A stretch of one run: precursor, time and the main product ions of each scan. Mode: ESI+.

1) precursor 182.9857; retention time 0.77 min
83.978 <0.31>; 97.967 <0.14>; 130.965 <0.22>; 138.997 <0.19>; 140.954 <0.15>; 141.958 <0.92>; 142.956 <0.17>; 143.055 <0.29>; 152.066 <0.44>; 159.968 <1.00>; 160.963 <0.19>; 161.063 <0.19>

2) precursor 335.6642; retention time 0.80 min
101.962 <0.05>; 126.091 <0.05>; 153.995 <0.06>; 171.123 <0.04>; 172.004 <0.08>; 182.021 <0.03>; 184.005 <0.04>; 188.127 <0.11>; 205.060 <0.06>; 206.140 <1.00>; 207.146 <0.07>; 208.192 <0.04>; 230.047 <0.12>; 233.099 <0.05>; 242.047 <0.04>; 258.064 <0.04>; 260.055 <0.16>; 278.071 <0.04>

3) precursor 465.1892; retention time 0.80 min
188.127 <0.69>; 204.052 <0.24>; 212.036 <0.23>; 230.051 <0.24>; 233.080 <0.50>; 242.048 <0.22>; 259.052 <0.46>; 260.056 <0.78>; 262.061 <0.24>; 277.059 <0.28>; 278.063 <0.23>; 300.071 <0.24>; 334.115 <0.62>; 335.123 <0.44>; 446.166 <0.54>; 447.168 <0.17>; 463.188 <0.20>; 465.183 <1.00>

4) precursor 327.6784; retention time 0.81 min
142.021 <0.04>; 160.079 <0.02>; 174.080 <0.04>; 178.050 <0.02>; 184.070 <0.02>; 188.129 <0.13>; 189.134 <0.03>; 196.070 <0.02>; 206.140 <0.03>; 225.067 <0.02>; 225.112 <1.00>; 226.113 <0.04>; 227.105 <0.02>; 244.087 <0.07>; 246.126 <0.03>; 262.093 <0.04>

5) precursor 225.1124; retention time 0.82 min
102.054 <0.05>; 132.031 <0.06>; 142.019 <0.17>; 170.041 <0.01>; 183.043 <0.04>; 188.082 <0.07>; 188.127 <0.22>; 206.141 <0.11>; 207.157 <0.02>; 210.043 <0.06>; 210.110 <0.06>; 214.068 <0.04>; 214.100 <0.06>; 219.090 <0.05>; 225.113 <1.00>

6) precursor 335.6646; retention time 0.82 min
117.959 <0.04>; 127.953 <0.05>; 155.092 <0.05>; 170.131 <0.07>; 171.122 <0.05>; 172.003 <0.06>; 185.987 <0.05>; 188.126 <0.15>; 205.077 <0.05>; 206.139 <1.00>; 207.140 <0.12>; 212.036 <0.09>; 230.046 <0.12>; 233.095 <0.05>; 242.048 <0.18>; 253.060 <0.05>; 260.058 <0.18>; 278.069 <0.05>

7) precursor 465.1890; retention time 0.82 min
168.985 <0.19>; 188.131 <0.37>; 206.135 <0.28>; 231.045 <0.20>; 242.047 <0.84>; 259.051 <0.83>; 260.062 <0.66>; 286.093 <0.19>; 287.103 <0.25>; 316.102 <0.33>; 333.123 <0.18>; 334.116 <0.49>; 335.126 <0.33>; 390.115 <0.22>; 391.113 <0.24>; 446.174 <0.23>; 463.197 <0.21>; 465.190 <1.00>

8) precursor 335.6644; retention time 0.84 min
157.996 <0.07>; 170.118 <0.09>; 171.119 <0.08>; 188.127 <0.13>; 190.020 <0.08>; 202.044 <0.07>; 205.071 <0.07>; 206.142 <1.00>; 207.142 <0.21>; 229.121 <0.10>; 230.049 <0.21>; 234.096 <0.10>; 240.031 <0.09>; 242.053 <0.11>; 244.028 <0.07>; 258.040 <0.14>; 260.062 <0.42>; 301.096 <0.12>

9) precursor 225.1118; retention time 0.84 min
114.023 <0.15>; 124.072 <0.16>; 132.084 <0.04>; 140.001 <0.12>; 141.022 <0.15>; 142.020 <0.43>; 159.973 <0.18>; 160.031 <0.23>; 160.049 <0.16>; 188.131 <0.30>; 206.110 <0.11>; 213.081 <0.12>; 214.073 <0.19>; 225.109 <1.00>

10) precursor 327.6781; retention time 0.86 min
142.022 <0.07>; 175.083 <0.02>; 188.127 <0.20>; 189.129 <0.03>; 196.140 <0.03>; 225.113 <1.00>; 226.116 <0.06>; 227.113 <0.02>; 232.081 <0.03>; 244.086 <0.05>; 262.097 <0.04>; 327.679 <0.18>

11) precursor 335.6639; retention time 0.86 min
152.102 <0.09>; 182.019 <0.08>; 184.003 <0.08>; 188.128 <0.30>; 202.002 <0.06>; 202.056 <0.07>; 206.137 <1.00>; 207.143 <0.31>; 230.046 <0.11>; 233.100 <0.10>; 242.047 <0.13>; 245.056 <0.06>; 258.047 <0.10>; 260.064 <0.42>; 262.047 <0.08>; 262.072 <0.06>; 299.104 <0.07>; 301.102 <0.06>

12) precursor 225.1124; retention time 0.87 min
142.013 <0.02>; 169.018 <0.08>; 170.114 <0.10>; 183.214 <0.09>; 187.024 <0.04>; 188.133 <0.16>; 198.041 <0.07>; 201.071 <0.08>; 207.138 <0.05>; 209.108 <0.09>; 216.114 <0.09>; 225.114 <1.00>

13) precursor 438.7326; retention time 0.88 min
172.007 <0.05>; 188.126 <0.06>; 202.052 <0.04>; 205.065 <0.04>; 206.139 <1.00>; 207.143 <0.23>; 212.036 <0.11>; 228.118 <0.03>; 229.123 <0.03>; 230.047 <0.11>; 242.049 <0.07>; 260.055 <0.19>; 261.056 <0.04>; 317.110 <0.05>; 335.129 <0.13>; 372.111 <0.04>; 390.116 <0.07>; 391.129 <0.04>

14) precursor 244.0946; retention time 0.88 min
244.096 <1.00>

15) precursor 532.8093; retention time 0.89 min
188.129 <0.10>; 206.142 <0.04>; 225.112 <1.00>; 226.112 <0.04>; 227.119 <0.02>; 244.082 <0.06>; 262.093 <0.03>; 327.676 <0.72>; 328.181 <0.15>; 435.234 <0.03>

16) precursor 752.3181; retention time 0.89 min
244.091 <0.06>; 248.109 <0.07>; 324.042 <0.09>; 342.006 <0.07>; 342.055 <0.78>; 342.115 <0.06>; 343.056 <0.19>; 356.651 <0.06>; 360.061 <0.37>; 383.081 <0.10>; 546.106 <0.05>; 546.163 <0.06>; 547.120 <0.05>; 547.185 <1.00>; 548.189 <0.19>; 549.170 <0.06>; 549.215 <0.08>; 550.217 <0.06>

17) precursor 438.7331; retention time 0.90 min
170.117 <0.04>; 188.128 <0.07>; 205.063 <0.03>; 206.138 <1.00>; 207.143 <0.11>; 208.145 <0.04>; 228.119 <0.05>; 229.126 <0.03>; 230.046 <0.05>; 230.131 <0.04>; 231.127 <0.03>; 242.044 <0.08>; 258.061 <0.04>; 260.059 <0.19>; 261.061 <0.05>; 278.064 <0.04>; 335.126 <0.17>; 390.124 <0.05>

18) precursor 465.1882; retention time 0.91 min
182.031 <0.41>; 188.128 <0.73>; 201.046 <0.38>; 204.055 <0.37>; 212.028 <0.24>; 230.047 <0.25>; 242.051 <0.33>; 247.051 <0.27>; 259.054 <0.60>; 260.057 <1.00>; 276.072 <0.29>; 331.111 <0.25>; 334.113 <0.66>; 335.124 <0.60>; 389.106 <0.26>; 446.189 <0.29>; 463.191 <0.46>; 465.189 <0.74>

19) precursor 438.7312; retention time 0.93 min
170.118 <0.02>; 188.128 <0.07>; 206.139 <1.00>; 207.140 <0.08>; 212.035 <0.05>; 228.119 <0.03>; 229.125 <0.03>; 230.045 <0.03>; 230.124 <0.02>; 233.100 <0.04>; 242.046 <0.03>; 260.056 <0.13>; 261.059 <0.02>; 278.068 <0.04>; 335.126 <0.14>; 390.121 <0.02>

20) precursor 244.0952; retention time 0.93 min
111.042 <0.17>; 189.132 <0.24>; 244.095 <1.00>

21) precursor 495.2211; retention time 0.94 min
196.056 <0.17>; 228.120 <0.11>; 244.082 <0.33>; 245.088 <0.13>; 262.078 <0.10>; 274.082 <0.09>; 287.075 <0.18>; 290.090 <0.54>; 344.127 <0.11>; 357.147 <0.10>; 374.141 <0.25>; 374.277 <0.17>; 376.161 <0.10>; 431.215 <0.09>; 449.224 <1.00>; 449.322 <0.09>; 458.180 <0.10>; 461.191 <0.08>

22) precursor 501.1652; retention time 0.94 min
188.129 <0.28>; 206.059 <0.12>; 212.034 <0.13>; 228.120 <0.12>; 242.045 <0.16>; 258.045 <0.10>; 260.056 <0.60>; 261.059 <0.27>; 266.933 <0.11>; 278.026 <0.29>; 278.065 <0.14>; 281.078 <0.11>; 296.038 <0.41>; 298.034 <0.16>; 298.090 <0.12>; 335.131 <0.23>; 465.184 <1.00>; 466.185 <0.34>

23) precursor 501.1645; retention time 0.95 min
188.126 <0.09>; 189.130 <0.11>; 193.978 <0.10>; 205.066 <0.10>; 212.036 <0.39>; 240.032 <0.09>; 260.058 <0.45>; 295.054 <0.12>; 296.034 <0.83>; 297.037 <0.32>; 298.042 <0.26>; 299.023 <0.09>; 337.064 <0.10>; 340.081 <0.10>; 465.188 <1.00>; 466.186 <0.23>; 467.205 <0.13>; 499.218 <0.09>

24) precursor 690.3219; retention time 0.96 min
189.027 <0.07>; 214.068 <0.05>; 215.083 <0.07>; 244.085 <0.28>; 245.082 <0.06>; 262.097 <0.14>; 281.068 <0.09>; 282.041 <0.06>; 298.069 <0.09>; 298.104 <0.05>; 299.087 <0.05>; 374.146 <0.29>; 375.155 <0.13>; 449.216 <0.29>; 450.218 <0.17>; 485.190 <1.00>; 486.197 <0.30>; 487.190 <0.43>

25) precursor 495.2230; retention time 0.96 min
142.014 <0.16>; 197.069 <0.18>; 226.070 <0.15>; 244.087 <0.67>; 262.044 <0.19>; 262.096 <0.78>; 263.104 <0.20>; 290.083 <0.80>; 291.098 <0.17>; 308.101 <0.30>; 308.138 <0.26>; 310.109 <0.21>; 374.160 <0.30>; 449.222 <1.00>; 450.209 <0.18>; 450.246 <0.16>; 451.225 <0.27>; 495.219 <0.24>

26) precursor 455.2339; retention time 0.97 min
206.139 <0.38>; 207.135 <0.09>; 230.099 <0.13>; 248.114 <0.17>; 268.067 <0.09>; 270.067 <0.08>; 305.162 <0.12>; 322.119 <0.08>; 323.108 <0.10>; 325.130 <0.28>; 334.104 <0.07>; 335.113 <0.09>; 360.165 <0.09>; 381.127 <0.09>; 419.172 <0.08>; 435.227 <1.00>; 436.225 <0.31>; 453.193 <0.12>

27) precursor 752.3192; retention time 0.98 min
227.106 <0.07>; 258.000 <0.06>; 305.051 <0.06>; 324.038 <0.13>; 326.040 <0.06>; 327.681 <0.07>; 340.016 <0.08>; 342.054 <1.00>; 343.056 <0.06>; 344.056 <0.09>; 347.036 <0.07>; 349.074 <0.06>; 360.068 <0.27>; 362.058 <0.07>; 383.076 <0.09>; 547.186 <1.00>; 548.203 <0.13>; 549.195 <0.09>

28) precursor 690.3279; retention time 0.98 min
206.134 <0.13>; 244.088 <0.90>; 245.094 <0.17>; 262.093 <0.25>; 264.093 <0.12>; 280.068 <0.25>; 280.095 <0.10>; 300.055 <0.12>; 327.144 <0.19>; 374.145 <0.81>; 392.149 <0.10>; 402.092 <0.12>; 449.219 <0.33>; 450.216 <0.31>; 485.138 <0.11>; 485.193 <1.00>; 486.197 <0.52>; 487.190 <0.74>

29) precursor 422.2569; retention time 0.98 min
152.092 <0.18>; 188.118 <0.10>; 190.128 <0.04>; 199.097 <0.08>; 206.140 <0.87>; 215.110 <0.13>; 217.121 <1.00>; 218.124 <0.28>; 246.124 <0.14>; 285.169 <0.11>; 290.102 <0.10>; 318.137 <0.08>; 319.687 <0.10>; 358.172 <0.09>; 358.881 <0.03>

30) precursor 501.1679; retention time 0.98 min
188.129 <0.09>; 202.051 <0.09>; 212.039 <0.15>; 228.066 <0.13>; 230.050 <0.31>; 240.048 <0.09>; 242.042 <0.21>; 260.056 <0.39>; 277.042 <0.10>; 278.067 <0.32>; 279.064 <0.14>; 296.034 <0.49>; 297.039 <0.10>; 298.022 <0.15>; 298.039 <0.15>; 465.188 <1.00>; 466.185 <0.10>; 466.205 <0.10>

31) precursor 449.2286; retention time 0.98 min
199.167 <0.04>; 206.141 <0.15>; 244.094 <1.00>; 244.730 <0.05>; 245.103 <0.16>; 246.094 <0.10>; 319.972 <0.06>

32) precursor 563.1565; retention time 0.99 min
182.038 <0.13>; 205.060 <0.15>; 228.116 <0.12>; 242.045 <0.29>; 258.069 <0.25>; 260.058 <0.69>; 263.060 <0.21>; 278.068 <0.12>; 316.109 <0.18>; 358.030 <1.00>; 388.966 <0.13>; 390.124 <0.27>; 399.107 <0.14>; 432.997 <0.18>; 439.265 <0.12>; 464.177 <0.27>; 465.197 <0.39>; 563.153 <0.39>

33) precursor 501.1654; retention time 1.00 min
165.971 <0.11>; 188.127 <0.38>; 200.058 <0.10>; 228.121 <0.11>; 228.140 <0.12>; 230.054 <0.13>; 242.046 <0.28>; 258.061 <0.10>; 260.058 <0.51>; 296.032 <0.61>; 297.044 <0.12>; 298.028 <0.22>; 335.123 <0.23>; 448.177 <0.15>; 463.193 <0.11>; 465.194 <1.00>; 466.192 <0.22>; 467.192 <0.14>

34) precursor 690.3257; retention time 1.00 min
214.087 <0.06>; 226.070 <0.06>; 244.086 <0.49>; 260.074 <0.06>; 262.092 <0.22>; 263.091 <0.08>; 280.065 <0.18>; 298.073 <0.13>; 348.154 <0.16>; 374.150 <0.63>; 449.216 <0.26>; 450.219 <0.09>; 485.194 <1.00>; 486.195 <0.16>; 486.308 <0.09>; 487.189 <0.38>; 488.196 <0.07>; 489.202 <0.07>

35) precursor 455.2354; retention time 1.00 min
202.066 <0.08>; 205.036 <0.09>; 206.139 <0.06>; 228.116 <0.07>; 230.142 <0.09>; 248.098 <0.10>; 251.050 <0.07>; 252.206 <0.08>; 267.062 <0.07>; 305.165 <0.20>; 322.115 <0.08>; 325.127 <0.10>; 360.160 <0.23>; 361.171 <0.06>; 418.203 <0.07>; 435.227 <1.00>; 436.235 <0.20>; 437.190 <0.07>

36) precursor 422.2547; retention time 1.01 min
133.087 <0.15>; 189.125 <0.22>; 198.103 <0.19>; 199.105 <0.24>; 206.139 <0.69>; 207.137 <0.39>; 208.121 <0.31>; 217.071 <0.14>; 217.126 <1.00>; 218.126 <0.29>; 269.128 <0.19>; 304.174 <0.21>; 319.682 <0.18>; 320.707 <0.26>; 329.265 <0.14>; 403.173 <0.14>

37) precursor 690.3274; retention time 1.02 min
214.073 <0.07>; 244.086 <0.11>; 262.094 <0.20>; 280.060 <0.10>; 298.074 <0.05>; 313.103 <0.04>; 374.107 <0.04>; 374.143 <0.16>; 392.164 <0.05>; 449.218 <0.19>; 450.232 <0.06>; 485.103 <0.05>; 485.148 <0.03>; 485.194 <1.00>; 486.196 <0.21>; 487.192 <0.26>; 488.195 <0.03>; 597.849 <0.03>

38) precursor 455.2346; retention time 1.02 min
188.129 <0.11>; 190.068 <0.08>; 192.047 <0.07>; 206.139 <0.37>; 207.038 <0.07>; 222.059 <0.07>; 228.092 <0.08>; 228.113 <0.08>; 230.092 <0.07>; 270.062 <0.10>; 305.165 <0.16>; 306.162 <0.16>; 322.112 <0.15>; 325.124 <0.11>; 360.153 <0.10>; 435.230 <1.00>; 436.226 <0.20>; 453.196 <0.07>

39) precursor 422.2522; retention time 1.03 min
140.074 <0.14>; 188.128 <0.16>; 206.136 <0.47>; 217.122 <1.00>; 218.120 <0.36>; 319.695 <0.20>; 321.198 <0.12>; 358.206 <0.12>

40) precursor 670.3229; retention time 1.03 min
188.129 <0.08>; 206.136 <0.12>; 212.035 <0.07>; 230.042 <0.07>; 260.053 <0.23>; 278.069 <0.21>; 282.995 <0.09>; 317.112 <0.09>; 334.132 <0.08>; 335.118 <0.13>; 336.131 <0.11>; 368.071 <0.11>; 372.101 <0.08>; 390.123 <0.15>; 464.210 <0.06>; 465.100 <0.08>; 465.188 <1.00>; 466.185 <0.13>

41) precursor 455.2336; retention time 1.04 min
188.130 <0.09>; 206.138 <0.46>; 228.123 <0.16>; 236.060 <0.11>; 238.053 <0.12>; 249.113 <0.09>; 250.056 <0.29>; 250.148 <0.10>; 287.158 <0.20>; 292.119 <0.10>; 305.120 <0.11>; 317.095 <0.12>; 324.108 <0.09>; 334.101 <0.08>; 336.119 <0.08>; 435.226 <1.00>; 436.229 <0.13>; 453.191 <0.09>

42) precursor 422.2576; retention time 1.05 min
160.093 <0.22>; 170.943 <0.05>; 188.125 <0.29>; 198.102 <0.18>; 206.134 <0.45>; 207.142 <0.19>; 216.110 <0.21>; 217.079 <0.07>; 217.123 <1.00>; 218.125 <0.22>; 262.088 <0.11>; 319.697 <0.19>; 324.894 <0.04>; 328.160 <0.22>; 360.168 <0.17>

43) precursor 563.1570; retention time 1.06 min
172.003 <0.22>; 190.133 <0.18>; 204.000 <0.25>; 206.137 <0.19>; 242.048 <0.35>; 258.068 <0.22>; 260.058 <1.00>; 260.110 <0.21>; 278.069 <0.27>; 357.982 <0.20>; 358.032 <0.50>; 358.105 <0.20>; 360.028 <0.25>; 374.112 <0.18>; 404.110 <0.21>; 464.198 <0.29>; 465.195 <0.46>; 563.162 <0.19>

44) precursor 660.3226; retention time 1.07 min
250.055 <0.12>; 253.056 <0.08>; 268.066 <0.10>; 281.126 <0.12>; 318.090 <0.10>; 325.122 <0.10>; 335.111 <0.08>; 336.115 <0.09>; 380.118 <0.10>; 382.125 <0.10>; 419.199 <0.11>; 437.171 <0.08>; 453.190 <0.23>; 454.192 <0.19>; 455.189 <1.00>; 456.192 <0.27>; 457.213 <0.10>; 657.042 <0.09>

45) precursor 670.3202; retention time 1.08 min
189.131 <0.17>; 203.998 <0.15>; 205.065 <0.35>; 212.034 <0.11>; 228.121 <0.14>; 242.050 <0.25>; 258.060 <0.12>; 260.051 <0.26>; 260.084 <0.15>; 261.057 <0.18>; 335.121 <0.17>; 336.124 <0.12>; 390.129 <0.16>; 408.129 <0.18>; 464.146 <0.17>; 465.190 <1.00>; 466.191 <0.19>; 466.303 <0.16>

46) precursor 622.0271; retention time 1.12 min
181.149 <0.05>; 227.916 <0.03>; 229.922 <0.04>; 248.926 <0.04>; 260.065 <0.05>; 267.938 <0.04>; 329.964 <0.06>; 331.958 <0.07>; 383.915 <0.04>; 393.985 <0.04>; 400.964 <0.05>; 413.969 <0.04>; 415.929 <0.05>; 456.001 <0.07>; 477.993 <0.04>; 540.005 <0.11>; 602.018 <0.06>; 622.029 <1.00>

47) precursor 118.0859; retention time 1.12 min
89.070 <0.13>; 118.087 <1.00>

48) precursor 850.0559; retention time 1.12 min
175.990 <0.22>; 221.950 <0.16>; 254.943 <0.13>; 271.927 <0.12>; 342.054 <0.14>; 390.984 <0.15>; 423.813 <0.17>; 430.936 <0.19>; 437.964 <0.12>; 522.999 <0.15>; 523.945 <0.21>; 543.539 <0.14>; 552.011 <0.16>; 625.730 <0.18>; 675.983 <0.13>; 677.966 <0.14>; 807.994 <1.00>; 809.014 <0.29>

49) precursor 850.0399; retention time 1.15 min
228.122 <0.80>; 271.923 <0.22>; 297.938 <0.12>; 299.929 <0.21>; 371.979 <0.14>; 420.800 <0.18>; 440.094 <0.16>; 543.961 <0.28>; 562.802 <0.13>; 627.977 <0.13>; 643.805 <0.12>; 655.979 <0.23>; 675.997 <0.27>; 696.910 <0.14>; 711.913 <0.16>; 807.997 <1.00>; 808.997 <0.27>; 850.048 <0.48>

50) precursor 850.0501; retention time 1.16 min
164.919 <0.11>; 228.133 <0.28>; 272.995 <0.10>; 324.939 <0.08>; 328.964 <0.13>; 338.938 <0.11>; 384.972 <0.11>; 431.949 <0.10>; 510.110 <0.11>; 512.957 <0.08>; 543.978 <0.08>; 655.992 <0.11>; 675.975 <0.19>; 695.971 <0.12>; 696.990 <0.09>; 808.002 <1.00>; 808.973 <0.21>; 850.060 <0.45>

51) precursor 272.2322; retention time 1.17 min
157.116 <0.17>; 170.117 <0.17>; 210.170 <0.05>; 227.176 <1.00>; 228.178 <0.13>; 228.761 <0.06>; 231.004 <0.15>; 253.125 <0.10>; 268.046 <0.08>

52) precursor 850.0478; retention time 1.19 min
216.952 <0.12>; 274.042 <0.10>; 441.987 <0.08>; 483.867 <0.13>; 552.014 <0.13>; 583.978 <0.11>; 584.957 <0.15>; 588.562 <0.08>; 639.375 <0.14>; 647.021 <0.09>; 655.612 <0.11>; 675.979 <0.18>; 731.062 <0.09>; 808.005 <1.00>; 808.966 <0.10>; 809.012 <0.16>; 810.030 <0.13>; 850.051 <0.53>

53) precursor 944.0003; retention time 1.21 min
228.129 <0.23>; 230.116 <0.08>; 433.242 <0.08>; 447.822 <0.10>; 557.922 <0.06>; 610.845 <0.05>; 638.052 <0.06>; 639.773 <0.07>; 751.224 <0.11>; 816.460 <0.07>; 830.037 <0.06>; 837.995 <0.09>; 868.753 <0.05>; 916.182 <0.03>; 943.991 <1.00>

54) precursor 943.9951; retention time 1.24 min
171.100 <0.20>; 181.083 <0.30>; 226.094 <0.12>; 228.118 <0.14>; 278.846 <0.13>; 406.898 <0.11>; 487.539 <0.17>; 498.844 <0.14>; 546.683 <0.10>; 604.676 <0.12>; 614.894 <0.15>; 696.080 <0.18>; 795.542 <0.21>; 818.801 <0.09>; 898.336 <0.13>; 901.954 <0.09>; 931.164 <0.11>; 943.991 <1.00>

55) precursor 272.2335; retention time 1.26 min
184.989 <0.08>; 202.146 <0.10>; 209.167 <0.13>; 214.919 <0.05>; 227.177 <1.00>; 228.177 <0.10>; 254.156 <0.09>; 255.237 <0.06>

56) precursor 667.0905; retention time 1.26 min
164.922 <0.07>; 205.100 <0.05>; 271.929 <0.07>; 287.950 <0.06>; 290.924 <0.06>; 334.941 <0.11>; 382.833 <0.05>; 393.971 <0.16>; 413.976 <0.10>; 415.962 <0.07>; 475.997 <0.05>; 477.982 <0.05>; 558.031 <0.08>; 583.110 <0.05>; 585.040 <0.05>; 622.033 <1.00>; 623.025 <0.12>; 623.959 <0.05>

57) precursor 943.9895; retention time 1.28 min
228.120 <0.05>; 357.726 <0.11>; 449.156 <0.12>; 670.884 <0.03>; 700.104 <0.10>; 751.928 <0.07>; 805.985 <0.16>; 938.853 <0.08>; 943.989 <1.00>

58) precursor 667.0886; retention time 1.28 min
172.057 <0.13>; 264.987 <0.08>; 290.925 <0.11>; 293.872 <0.15>; 297.249 <0.10>; 336.957 <0.14>; 341.859 <0.10>; 411.977 <0.10>; 434.968 <0.09>; 435.996 <0.12>; 455.980 <0.12>; 465.009 <0.13>; 532.680 <0.09>; 540.005 <0.09>; 569.706 <0.12>; 614.102 <0.10>; 622.027 <1.00>; 623.021 <0.13>

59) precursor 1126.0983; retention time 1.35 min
188.051 <0.06>; 188.072 <0.18>; 205.098 <1.00>; 206.103 <0.18>; 208.092 <0.09>; 484.724 <0.05>; 503.963 <0.06>; 659.856 <0.06>; 677.977 <0.08>; 696.927 <0.04>; 766.691 <0.05>; 791.005 <0.07>; 801.878 <0.07>; 921.992 <0.30>; 922.042 <0.14>; 923.015 <0.12>; 943.944 <0.04>; 983.008 <0.08>

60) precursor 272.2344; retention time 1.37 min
87.046 <0.15>; 167.995 <0.14>; 209.167 <0.27>; 216.104 <0.02>; 226.034 <0.06>; 227.176 <1.00>; 228.177 <0.16>; 237.126 <0.09>; 254.135 <0.08>

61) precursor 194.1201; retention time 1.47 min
126.981 <0.05>; 135.042 <0.11>; 139.003 <0.22>; 154.963 <0.19>; 194.119 <1.00>

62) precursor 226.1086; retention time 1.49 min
115.081 <0.94>; 145.922 <0.30>; 158.974 <1.00>; 195.079 <0.82>

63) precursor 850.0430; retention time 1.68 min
228.114 <0.09>; 229.121 <0.13>; 268.920 <0.08>; 299.920 <0.09>; 348.980 <0.09>; 372.852 <0.11>; 442.002 <0.09>; 456.821 <0.10>; 523.942 <0.19>; 645.862 <0.11>; 675.986 <0.31>; 676.961 <0.08>; 676.996 <0.13>; 692.082 <0.08>; 808.000 <1.00>; 808.992 <0.28>; 810.023 <0.12>; 850.050 <0.50>

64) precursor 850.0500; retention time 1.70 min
152.061 <0.15>; 161.033 <0.12>; 226.915 <0.11>; 244.091 <0.11>; 248.919 <0.10>; 320.912 <0.09>; 431.961 <0.09>; 461.978 <0.08>; 543.958 <0.09>; 572.828 <0.09>; 581.941 <0.12>; 607.964 <0.11>; 675.986 <0.20>; 752.800 <0.09>; 807.996 <1.00>; 809.003 <0.75>; 809.996 <0.11>; 850.047 <0.63>

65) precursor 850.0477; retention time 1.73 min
198.112 <0.07>; 227.923 <0.07>; 228.123 <0.06>; 229.121 <0.05>; 256.968 <0.07>; 297.933 <0.07>; 299.929 <0.05>; 399.037 <0.05>; 429.943 <0.07>; 439.958 <0.07>; 475.774 <0.06>; 523.948 <0.05>; 552.998 <0.05>; 558.124 <0.06>; 675.980 <0.28>; 697.039 <0.05>; 807.997 <1.00>; 808.995 <0.16>

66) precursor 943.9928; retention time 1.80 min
228.116 <0.26>; 449.696 <0.11>; 455.946 <0.10>; 488.815 <0.14>; 635.229 <0.11>; 735.993 <0.13>; 749.797 <0.11>; 756.978 <0.08>; 763.830 <0.14>; 898.067 <0.05>; 942.266 <0.09>; 943.994 <1.00>

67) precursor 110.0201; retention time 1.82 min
82.064 <1.00>; 90.004 <0.50>; 99.012 <0.90>

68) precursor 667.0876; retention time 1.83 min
269.945 <0.09>; 352.942 <0.03>; 373.964 <0.07>; 395.963 <0.09>; 407.142 <0.02>; 416.948 <0.11>; 418.054 <0.09>; 455.960 <0.03>; 474.068 <0.11>; 476.978 <0.07>; 477.992 <0.05>; 540.004 <0.07>; 543.971 <0.09>; 566.197 <0.03>; 621.050 <0.06>; 621.970 <0.08>; 622.034 <1.00>; 623.032 <0.41>

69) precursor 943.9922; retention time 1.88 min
228.121 <0.20>; 298.153 <0.10>; 516.877 <0.07>; 655.078 <0.07>; 691.696 <0.14>; 702.084 <0.09>; 745.028 <0.05>; 790.411 <0.04>; 831.907 <0.07>; 860.777 <0.15>; 943.995 <1.00>

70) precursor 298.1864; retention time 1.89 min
89.065 <0.14>; 109.100 <0.16>; 133.088 <0.17>; 139.153 <0.19>; 178.120 <0.11>; 204.081 <0.15>; 235.079 <0.17>; 235.107 <0.12>; 237.075 <0.13>; 239.239 <0.10>; 251.151 <0.12>; 253.123 <1.00>; 254.154 <0.20>; 257.244 <0.14>; 258.024 <0.12>; 283.177 <0.54>; 283.238 <0.10>; 298.186 <0.80>

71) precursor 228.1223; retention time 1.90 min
112.050 <0.11>; 160.964 <0.13>; 186.956 <0.11>; 209.044 <0.13>; 228.118 <1.00>

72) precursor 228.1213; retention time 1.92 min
100.097 <0.15>; 109.100 <0.14>; 124.906 <0.14>; 228.120 <1.00>

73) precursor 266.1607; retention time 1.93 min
95.082 <0.92>; 103.040 <0.20>; 139.069 <0.24>; 147.041 <0.29>; 171.112 <1.00>; 184.958 <0.91>

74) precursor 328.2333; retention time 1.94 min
134.089 <0.21>; 195.889 <0.14>; 239.140 <0.17>; 247.120 <0.13>; 283.175 <1.00>; 284.176 <0.11>; 285.279 <0.25>; 286.053 <0.15>; 286.304 <0.16>; 310.184 <0.24>; 311.133 <0.04>; 311.303 <0.18>; 328.234 <0.90>

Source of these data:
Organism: Homo sapiens
MS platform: maXis
Preparation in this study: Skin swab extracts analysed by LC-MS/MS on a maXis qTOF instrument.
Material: skin swab extract
Study: skin swabs
Repository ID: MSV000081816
